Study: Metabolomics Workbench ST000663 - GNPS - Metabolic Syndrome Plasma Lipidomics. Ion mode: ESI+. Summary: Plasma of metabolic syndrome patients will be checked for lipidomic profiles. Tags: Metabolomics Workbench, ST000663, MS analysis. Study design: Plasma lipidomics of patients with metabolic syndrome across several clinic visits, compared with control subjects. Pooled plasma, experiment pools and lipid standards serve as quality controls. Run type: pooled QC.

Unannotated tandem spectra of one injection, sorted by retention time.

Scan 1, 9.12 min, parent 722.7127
59.0625; 21% | 88.1155; 7% | 149.0547; 7% | 314.1549; 9% | 337.2494; 6% | 369.3458; 36% | 423.3502; 10% | 425.3475; 8% | 425.3637; 53% | 437.3602; 9% | 449.3673; 16% | 463.3759; 18% | 477.3961; 21% | 479.4340; 7% | 491.4208; 7% | 505.4244; 11% | 519.4413; 16% | 521.4568; 13% | 533.4502; 6% | 547.4733; 13% | 561.4749; 10% | 561.4958; 14% | 575.5031; 10% | 581.5525; 10% | 705.4678; 11% | 705.4961; 26% | 705.5360; 6% | 722.7208; 100%

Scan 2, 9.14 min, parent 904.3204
515.3771; 38% | 690.5984; 22% | 772.6092; 23% | 868.6721; 99% | 886.7136; 100% | 893.7184; 25%

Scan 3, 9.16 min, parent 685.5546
317.2075; 11% | 341.0138; 4% | 369.3445; 6% | 371.1042; 2% | 411.3457; 16% | 412.3466; 29% | 430.0799; 4% | 439.3738; 32% | 439.3972; 11% | 440.3819; 47% | 467.4070; 62% | 468.4154; 95% | 495.4243; 6% | 495.4417; 3% | 496.4457; 42% | 524.4635; 11% | 524.4838; 4% | 552.4887; 5% | 581.1945; 5% | 685.5473; 100%

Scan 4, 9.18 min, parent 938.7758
309.2115; 3% | 311.2404; 6% | 391.2935; 3% | 575.4889; 2% | 575.5078; 9% | 577.5206; 6% | 599.5106; 7% | 601.5174; 38% | 603.5345; 3% | 621.4767; 6% | 623.4974; 8% | 625.5355; 3% | 647.5029; 12% | 649.5179; 5% | 903.7429; 100% | 938.7736; 94%

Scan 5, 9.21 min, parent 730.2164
147.0671; 7% | 147.1146; 4% | 149.0433; 4% | 161.1303; 8% | 207.0364; 10% | 221.0836; 7% | 223.0618; 39% | 225.0390; 8% | 267.0011; 11% | 281.0495; 39% | 297.0810; 13% | 299.0633; 10% | 341.0203; 38% | 353.9186; 4% | 355.0690; 100% | 359.0253; 14% | 367.3320; 4% | 369.3518; 68% | 371.1006; 58% | 415.0380; 4% | 429.0955; 35% | 445.1287; 22% | 503.1119; 14% | 530.1392; 5% | 665.3933; 5% | 669.9061; 3% | 695.5772; 14% | 730.2134; 29%

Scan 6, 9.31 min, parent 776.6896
88.0857; 1% | 88.1136; 26% | 355.0653; 8% | 371.0981; 7% | 577.5338; 2% | 716.4610; 8% | 758.4746; 1% | 776.6890; 100%

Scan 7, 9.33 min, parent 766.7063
88.1133; 100% | 102.1313; 47% | 184.0800; 5% | 369.3447; 33% | 466.3843; 7% | 467.3678; 4% | 581.5507; 16% | 749.4888; 19% | 766.7009; 99%

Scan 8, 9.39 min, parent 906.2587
147.0648; 1% | 207.0306; 1% | 221.0829; 4% | 225.0430; 1% | 266.9970; 1% | 281.0508; 4% | 295.1026; 2% | 299.0622; 1% | 341.0174; 6% | 355.0699; 16% | 359.0294; 1% | 369.1216; 1% | 400.9846; 1% | 415.0359; 2% | 429.0880; 22% | 489.0573; 1% | 503.1056; 2% | 577.1270; 1% | 651.1476; 1% | 889.2290; 2% | 903.3481; 1% | 906.2589; 100%

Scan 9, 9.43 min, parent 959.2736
59.0635; 1% | 69.0459; 7% | 71.0619; 1% | 71.0708; 1% | 88.1126; 6% | 281.0526; 2% | 355.0797; 3% | 605.5487; 2% | 605.5670; 5% | 647.5370; 2% | 659.5098; 1% | 897.0157; 3% | 923.7831; 3% | 959.2745; 100%

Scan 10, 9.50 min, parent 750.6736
88.1129; 21% | 343.1583; 1% | 451.3823; 1% | 453.3918; 3% | 463.3770; 1% | 465.3949; 1% | 477.3930; 3% | 479.3934; 1% | 491.4087; 2% | 493.4234; 1% | 505.4118; 1% | 505.4324; 1% | 507.4450; 2% | 521.4493; 1% | 533.4474; 2% | 549.4926; 3% | 563.5135; 1% | 575.4988; 1% | 733.6338; 1% | 748.2368; 1% | 750.6722; 100%

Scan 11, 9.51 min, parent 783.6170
88.1135; 2% | 184.0729; 4% | 524.4757; 3% | 552.5027; 7% | 783.6113; 100%

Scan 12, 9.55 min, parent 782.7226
88.1132; 52% | 184.0723; 100% | 439.3700; 4% | 523.4795; 16% | 551.5011; 35% | 551.5266; 12% | 599.4908; 21% | 747.6082; 10% | 747.6380; 19% | 765.6481; 10% | 782.7330; 76%

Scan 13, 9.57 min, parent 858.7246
88.1124; 2% | 547.4768; 32% | 549.4838; 31% | 742.4059; 4% | 763.5057; 29% | 775.5463; 4% | 793.5413; 15% | 793.5782; 7% | 858.7190; 100%

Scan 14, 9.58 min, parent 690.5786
133.0940; 2% | 149.1388; 4% | 151.0780; 2% | 153.0900; 1% | 159.1150; 2% | 172.0910; 2% | 177.0865; 8% | 177.1637; 1% | 191.1056; 1% | 191.1779; 10% | 193.1175; 4% | 203.1484; 1% | 205.1256; 2% | 205.1962; 6% | 219.1338; 3% | 291.2374; 1% | 321.2386; 3% | 325.2222; 3% | 453.3372; 4% | 547.0229; 2% | 591.4931; 5% | 603.4930; 1% | 613.5650; 1% | 673.4966; 8% | 673.5398; 4% | 673.5609; 14% | 690.5813; 100%

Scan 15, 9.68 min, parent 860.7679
88.1124; 21% | 313.2679; 2% | 313.2842; 3% | 547.4717; 33% | 549.4886; 77% | 573.4910; 15% | 575.4999; 59% | 575.5411; 2% | 601.5117; 44% | 603.5418; 28% | 843.7021; 33% | 860.7622; 100%

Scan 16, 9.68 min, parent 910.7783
88.1114; 2% | 597.4713; 3% | 599.5076; 33% | 601.5153; 33% | 601.5299; 8% | 623.5035; 7% | 625.5291; 8% | 835.5078; 6% | 875.7153; 12% | 893.7407; 41% | 910.7675; 100%

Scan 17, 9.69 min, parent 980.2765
207.0309; 1% | 221.0842; 4% | 225.0421; 1% | 239.0955; 1% | 281.0511; 8% | 295.1035; 2% | 299.0627; 2% | 341.0184; 4% | 355.0700; 11% | 359.0276; 1% | 369.1218; 1% | 400.9857; 1% | 415.0372; 3% | 429.0894; 17% | 489.0572; 1% | 503.1081; 14% | 577.1273; 1% | 725.1667; 1% | 963.2520; 3% | 977.1201; 1% | 980.2778; 100%

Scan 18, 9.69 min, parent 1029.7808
281.0525; 6% | 282.0471; 3% | 297.0832; 6% | 341.0040; 5% | 355.0617; 8% | 355.0857; 15% | 356.0821; 18% | 358.0625; 3% | 358.0745; 5% | 371.0993; 27% | 371.1252; 2% | 372.1085; 13% | 373.0858; 2% | 373.0969; 13% | 445.1104; 2% | 446.1211; 7% | 906.5072; 8% | 976.6719; 5% | 1029.7837; 100%

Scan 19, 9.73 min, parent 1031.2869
69.0453; 8% | 282.0508; 3% | 341.0105; 2% | 355.0684; 1% | 356.0734; 3% | 357.0638; 3% | 357.0840; 11% | 358.0613; 5% | 371.0776; 2% | 371.1015; 6% | 372.0923; 2% | 373.1042; 13% | 374.0946; 3% | 430.0930; 7% | 431.0844; 2% | 432.0876; 9% | 445.1014; 4% | 446.1128; 6% | 448.1093; 5% | 935.5322; 5% | 935.5775; 7% | 1031.2795; 100%

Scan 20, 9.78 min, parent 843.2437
261.2217; 6% | 263.2376; 3% | 285.2436; 3% | 317.2499; 3% | 337.2742; 3% | 519.4407; 2% | 543.4385; 10% | 545.4550; 100% | 547.4709; 85% | 571.4702; 30% | 573.4865; 8% | 597.4867; 64% | 599.5034; 30% | 601.5101; 2% | 807.6938; 8% | 825.6937; 50%

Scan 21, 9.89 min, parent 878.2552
60.0808; 2% | 73.0475; 3% | 102.1311; 12% | 147.0680; 2% | 149.0450; 5% | 207.0362; 6% | 221.0827; 8% | 223.0651; 25% | 225.0348; 8% | 239.0918; 4% | 266.9983; 24% | 281.0513; 51% | 285.0099; 31% | 297.0763; 10% | 297.0874; 16% | 299.0589; 19% | 341.0129; 21% | 341.0345; 11% | 355.0739; 97% | 355.1026; 8% | 371.1010; 89% | 429.0880; 57% | 445.1167; 65% | 503.1077; 3% | 873.6793; 23% | 873.7148; 12% | 878.2578; 100%

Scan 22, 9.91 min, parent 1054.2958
207.0317; 1% | 221.0844; 5% | 225.0426; 1% | 239.0941; 1% | 266.9987; 1% | 281.0514; 7% | 295.1030; 2% | 299.0628; 2% | 341.0182; 3% | 355.0705; 19% | 359.0289; 1% | 369.1214; 2% | 415.0375; 2% | 429.0889; 11% | 489.0567; 1% | 503.1085; 11% | 577.1237; 4% | 1021.2400; 1% | 1037.2697; 5% | 1050.8979; 1% | 1054.2958; 100%

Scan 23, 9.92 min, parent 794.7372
263.2340; 8% | 314.2786; 5% | 492.4253; 8% | 493.4214; 31% | 494.4298; 39% | 495.4361; 71% | 496.4416; 87% | 497.4427; 76% | 519.4372; 28% | 520.4417; 83% | 521.4456; 100% | 522.4569; 24% | 523.4625; 22% | 547.4638; 21% | 548.4780; 43% | 549.4732; 50% | 550.4977; 6% | 551.4937; 13% | 575.5018; 26% | 576.5052; 80% | 577.5092; 99% | 578.5250; 21% | 579.5283; 14% | 604.5197; 4% | 604.5453; 6% | 605.5396; 22% | 777.6774; 5% | 792.1385; 5%

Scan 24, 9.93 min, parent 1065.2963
184.0723; 12% | 341.0059; 24% | 341.0176; 36% | 355.0783; 49% | 356.0803; 17% | 371.0945; 8% | 371.1164; 25% | 372.1134; 17% | 373.1009; 25% | 445.1199; 55% | 608.9464; 43% | 1065.3018; 100%

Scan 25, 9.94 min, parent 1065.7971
88.1137; 4% | 184.0732; 1% | 207.0351; 3% | 223.0611; 2% | 262.9812; 2% | 267.0028; 7% | 281.0549; 11% | 282.0466; 6% | 299.0700; 3% | 341.0072; 12% | 341.0398; 5% | 355.0637; 7% | 355.0745; 20% | 356.0741; 11% | 357.0589; 5% | 371.1014; 52% | 372.1002; 26% | 373.1015; 19% | 429.0743; 6% | 429.1005; 8% | 431.0990; 6% | 445.1146; 49% | 446.1203; 18% | 447.1107; 18% | 899.6867; 11% | 1005.5015; 3% | 1005.6636; 30% | 1065.7926; 100%

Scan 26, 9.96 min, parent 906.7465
201.1654; 1% | 262.2568; 1% | 311.2368; 1% | 325.2700; 1% | 559.4554; 1% | 561.4855; 13% | 585.4826; 7% | 587.5049; 6% | 601.4951; 1% | 609.4786; 3% | 609.4994; 1% | 611.5121; 2% | 621.4868; 5% | 647.5076; 6% | 824.6509; 1% | 824.6765; 4% | 824.7034; 3% | 889.7263; 12% | 906.7474; 100%

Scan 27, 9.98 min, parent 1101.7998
223.0613; 2% | 225.0459; 3% | 266.9978; 3% | 281.0523; 6% | 282.0473; 1% | 285.0071; 1% | 297.0829; 6% | 298.0794; 1% | 299.0671; 5% | 341.0205; 13% | 342.0095; 1% | 342.0448; 1% | 355.0720; 31% | 356.0743; 9% | 359.0381; 4% | 371.0709; 2% | 371.1025; 37% | 372.0972; 4% | 429.0913; 21% | 430.0810; 5% | 445.1203; 26% | 446.1176; 7% | 503.1052; 9% | 519.1379; 4% | 823.6673; 2% | 1041.6860; 2% | 1101.8042; 100%

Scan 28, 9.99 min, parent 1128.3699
88.1117; 37% | 89.1194; 8% | 849.7118; 4% | 1128.3793; 100%

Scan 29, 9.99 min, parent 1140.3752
102.1297; 9% | 223.0635; 7% | 224.0620; 6% | 267.0046; 12% | 268.0030; 8% | 281.0373; 6% | 281.0551; 9% | 282.0426; 19% | 297.0787; 7% | 341.0041; 7% | 342.0161; 18% | 355.0685; 68% | 356.0676; 21% | 357.0619; 19% | 359.0314; 7% | 371.1090; 100% | 372.1051; 14% | 373.0986; 24% | 415.0325; 17% | 429.0972; 23% | 430.0793; 5% | 430.0944; 9% | 431.0911; 8% | 445.1212; 17% | 445.1439; 10% | 447.1176; 35% | 448.1244; 10% | 504.1154; 8%

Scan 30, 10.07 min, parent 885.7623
59.0634; 3% | 243.2124; 1% | 261.2218; 1% | 337.2750; 1% | 571.4602; 3% | 571.4899; 1% | 573.4866; 13% | 575.5086; 8% | 597.4848; 9% | 599.4824; 2% | 599.5048; 6% | 599.5442; 1% | 601.4973; 1% | 605.4819; 1% | 605.5133; 3% | 800.6911; 1% | 882.8559; 1% | 883.6780; 1% | 885.7581; 100%

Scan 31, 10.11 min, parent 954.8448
223.0623; 14% | 266.9983; 14% | 281.0510; 28% | 282.0503; 13% | 283.0491; 11% | 297.0812; 12% | 299.0641; 12% | 341.0177; 25% | 342.0164; 12% | 343.0165; 12% | 355.0685; 100% | 356.0701; 49% | 357.0670; 44% | 358.0684; 12% | 371.1013; 75% | 372.1021; 43% | 373.0995; 39% | 374.0992; 12% | 429.0875; 36% | 430.0883; 23% | 431.0868; 22% | 432.0870; 7% | 445.1187; 31% | 446.1187; 21% | 447.1163; 25% | 448.1157; 10% | 503.1069; 9% | 504.1042; 7%

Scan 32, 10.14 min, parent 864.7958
88.1135; 17% | 551.5131; 12% | 577.5137; 21% | 577.5385; 3% | 605.5522; 2% | 622.5010; 4% | 861.9833; 3% | 864.7907; 100%

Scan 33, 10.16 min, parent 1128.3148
207.0317; 1% | 221.0836; 4% | 281.0505; 4% | 295.1030; 2% | 299.0623; 1% | 341.0186; 2% | 355.0703; 13% | 359.0284; 1% | 369.1209; 1% | 415.0367; 1% | 429.0890; 14% | 503.1074; 5% | 577.1262; 2% | 651.1422; 1% | 1095.2607; 1% | 1111.2881; 4% | 1128.3158; 100%

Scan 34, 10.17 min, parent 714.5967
367.3194; 8% | 369.3519; 100% | 385.3484; 6% | 714.6058; 37%

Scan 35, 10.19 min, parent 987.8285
549.4980; 9% | 575.5098; 4% | 601.5240; 2% | 851.7253; 3% | 867.6904; 4% | 902.7314; 4% | 927.6970; 100% | 928.6873; 3% | 943.6511; 5% | 952.7296; 3%

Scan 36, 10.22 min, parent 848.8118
263.2346; 3% | 264.2415; 3% | 547.4713; 18% | 548.4739; 55% | 549.4800; 81% | 550.4893; 100% | 551.4934; 94% | 552.5059; 4% | 553.5051; 4% | 573.4877; 19% | 574.4908; 65% | 575.4951; 87% | 576.5056; 55% | 577.5104; 68% | 578.5217; 3% | 579.5201; 3% | 601.5198; 10% | 602.5211; 43% | 603.5248; 64% | 813.7192; 4% | 831.7338; 26%

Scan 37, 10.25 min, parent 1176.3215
223.0710; 9% | 266.9994; 7% | 299.0650; 3% | 355.0676; 24% | 355.0862; 5% | 356.0749; 7% | 360.0334; 7% | 371.0888; 6% | 371.0970; 7% | 371.1080; 10% | 372.0896; 7% | 373.0859; 7% | 429.0648; 6% | 429.0867; 9% | 430.0959; 7% | 445.1076; 9% | 445.1229; 4% | 601.5045; 7% | 601.5201; 4% | 877.7244; 22% | 1176.3145; 100%

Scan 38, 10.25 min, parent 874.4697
263.2372; 4% | 264.2401; 2% | 573.4905; 8% | 574.4908; 21% | 575.5018; 51% | 576.5067; 100% | 577.5107; 38% | 578.5207; 9% | 579.5250; 3% | 599.5031; 25% | 600.5070; 63% | 601.5106; 28% | 602.5253; 16% | 603.5237; 5% | 838.7362; 3% | 856.7469; 25% | 857.7521; 19%

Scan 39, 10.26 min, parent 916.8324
59.0622; 1% | 88.1128; 15% | 579.0864; 1% | 601.5420; 1% | 603.5318; 2% | 605.5502; 12% | 612.5998; 1% | 615.5148; 1% | 899.7188; 1% | 899.7701; 3% | 913.8090; 1% | 916.8259; 100%

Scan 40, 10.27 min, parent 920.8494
88.1129; 9% | 239.2372; 9% | 575.5110; 35% | 577.5082; 18% | 599.4997; 52% | 623.5137; 98% | 647.5315; 100% | 903.7449; 23% | 917.7746; 23% | 920.8414; 35% | 920.8625; 32%

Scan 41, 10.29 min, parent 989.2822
149.0412; 2% | 207.0274; 1% | 221.0904; 2% | 223.0652; 6% | 267.0039; 3% | 268.9822; 3% | 281.0490; 11% | 281.0623; 4% | 297.0833; 5% | 299.0602; 3% | 341.0197; 23% | 341.0346; 3% | 355.0673; 48% | 359.0193; 4% | 371.1010; 50% | 371.1239; 2% | 429.0904; 31% | 445.1211; 24% | 503.1020; 4% | 903.7312; 10% | 903.7548; 13% | 989.2842; 100%

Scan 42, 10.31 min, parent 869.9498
88.1137; 47% | 184.0734; 7% | 445.4379; 34% | 537.4970; 100% | 554.5092; 25% | 572.5761; 22% | 811.6614; 46%

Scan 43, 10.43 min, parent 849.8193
548.4781; 2% | 549.4877; 23% | 550.4914; 42% | 551.5040; 24% | 552.5076; 44% | 575.5044; 52% | 576.5073; 100% | 577.5197; 13% | 578.5224; 27% | 603.5353; 6% | 604.5380; 13% | 832.7497; 4%

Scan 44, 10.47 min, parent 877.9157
575.5026; 10% | 576.5068; 45% | 577.5110; 92% | 578.5178; 100% | 579.5250; 81% | 580.5280; 59% | 601.5170; 7% | 602.5229; 43% | 603.5263; 90% | 604.5297; 81% | 605.5429; 7% | 606.5431; 6% | 842.7627; 4% | 860.7693; 23%

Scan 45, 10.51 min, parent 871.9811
252.2706; 22% | 571.5199; 25% | 572.5511; 17% | 572.5742; 62% | 572.5931; 42% | 573.4958; 100% | 574.4827; 58% | 574.5812; 23% | 574.6019; 15% | 589.5367; 42% | 598.4771; 96% | 600.5222; 85% | 601.5325; 17% | 784.5961; 29% | 854.7090; 41%

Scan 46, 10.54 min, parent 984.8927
88.1116; 1% | 102.1288; 28% | 291.2369; 1% | 577.5261; 1% | 589.5154; 2% | 601.5218; 2% | 603.5341; 2% | 627.5543; 1% | 629.5676; 1% | 655.5065; 1% | 931.6857; 1% | 931.7783; 1% | 967.7247; 1% | 967.8055; 7% | 981.6074; 1% | 981.7388; 1% | 984.8910; 100%

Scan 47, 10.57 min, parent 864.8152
549.4947; 6% | 550.5045; 5% | 561.4882; 6% | 562.5027; 7% | 563.5032; 33% | 564.5005; 83% | 565.5129; 100% | 566.5220; 47% | 567.5228; 42% | 575.5040; 13% | 576.5057; 42% | 577.5186; 55% | 578.5159; 30% | 578.5411; 13% | 579.5226; 18% | 579.5455; 8% | 589.5138; 17% | 590.5260; 69% | 591.5280; 87% | 592.5441; 8% | 593.5403; 30% | 603.5270; 9% | 603.5554; 10% | 604.5367; 24% | 605.5394; 37% | 619.5567; 9% | 847.7674; 13% | 862.0071; 6%

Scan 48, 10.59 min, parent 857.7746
265.2533; 4% | 549.4872; 12% | 551.5057; 81% | 574.4987; 7% | 577.5165; 100% | 579.5156; 8% | 601.5177; 9%

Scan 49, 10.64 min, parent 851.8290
549.4870; 3% | 550.4902; 5% | 551.5023; 29% | 552.5061; 56% | 577.5181; 49% | 578.5215; 100% | 580.5355; 3% | 606.5524; 3%

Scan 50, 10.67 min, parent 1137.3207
221.0855; 3% | 266.9980; 4% | 281.0476; 11% | 297.0810; 13% | 341.0071; 2% | 341.0168; 10% | 355.0467; 6% | 355.0726; 40% | 355.0948; 2% | 359.0224; 1% | 371.1029; 51% | 415.0508; 3% | 429.0841; 21% | 445.1028; 3% | 445.1263; 28% | 447.0946; 4% | 503.1053; 13% | 519.1351; 2% | 519.1512; 3% | 1137.3127; 100%

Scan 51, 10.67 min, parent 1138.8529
221.0829; 9% | 223.0636; 8% | 267.0003; 21% | 281.0462; 26% | 282.0544; 10% | 285.0085; 13% | 297.0834; 14% | 299.0601; 7% | 341.0202; 44% | 342.0164; 20% | 343.0129; 14% | 355.0696; 100% | 356.0671; 30% | 356.0795; 8% | 357.0559; 19% | 359.0201; 9% | 371.0982; 89% | 372.1009; 37% | 373.0951; 32% | 415.0390; 9% | 429.0858; 89% | 430.0952; 15% | 431.0874; 14% | 445.1197; 77% | 447.1155; 11% | 503.1207; 14% | 504.1146; 28% | 741.1962; 12%
